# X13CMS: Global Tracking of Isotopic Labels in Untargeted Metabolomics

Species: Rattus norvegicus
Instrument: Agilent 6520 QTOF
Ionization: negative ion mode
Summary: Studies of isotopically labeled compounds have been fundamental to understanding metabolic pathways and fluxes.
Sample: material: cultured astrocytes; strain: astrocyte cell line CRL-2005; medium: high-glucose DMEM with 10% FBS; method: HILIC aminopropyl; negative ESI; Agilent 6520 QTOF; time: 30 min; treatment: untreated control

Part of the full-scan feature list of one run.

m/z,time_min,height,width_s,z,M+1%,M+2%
778.399,2.28,3.6e3,34,-,-,-
221.053,2.30,6.4e3,55,-,-,-
421.222,2.30,5.5e3,28,1,33,-
425.250,2.30,2.2e3,21,-,-,-
249.036,2.31,3.3e3,34,-,-,-
246.075,2.33,5.5e3,10,-,-,-
235.115,2.33,3.4e3,10,-,-,-
206.145,2.33,2.4e3,16,-,-,-
540.310,2.35,5.7e3,26,-,-,-
793.400,2.35,4.4e3,34,-,-,-
374.136,2.35,3.5e3,19,-,-,-
771.496,2.35,2.8e3,38,1,69,-
291.100,2.36,4.5e3,47,1,27,-
429.189,2.36,3.0e3,26,-,-,-
251.125,2.36,2.2e3,8,-,-,-
744.409,2.36,2.1e3,29,-,-,-
113.989,2.38,2.7e3,57,-,-,-
377.291,2.38,2.7e3,11,-,-,-
309.169,2.38,2.2e3,8,-,-,-
247.047,2.39,8.4e3,43,-,-,-
211.131,2.39,6.9e3,8,-,-,-
395.265,2.39,4.6e3,36,-,-,-
211.064,2.39,4.3e3,35,-,-,-
195.043,2.39,3.7e3,25,-,-,-
447.134,2.39,2.5e3,23,-,-,-
695.323,2.39,2.5e3,11,-,-,-
366.152,2.39,2.3e3,22,-,-,-
208.933,2.39,2.3e3,17,-,-,-
206.141,2.39,2.1e3,6,-,-,-
225.070,2.41,3.4e3,18,-,-,-
34.970,2.41,2.8e3,44,-,-,-
394.276,2.41,2.5e3,39,-,-,-
473.273,2.42,4.6e3,7,-,-,-
344.137,2.42,2.4e3,6,-,-,-
219.029,2.42,2.4e3,16,-,-,-
418.969,2.42,2.3e3,23,-,-,-
373.117,2.42,2.3e3,22,-,-,-
433.139,2.44,8.3e3,23,1,31,-
261.056,2.44,3.0e3,35,-,-,-
283.094,2.44,2.2e3,13,-,-,-
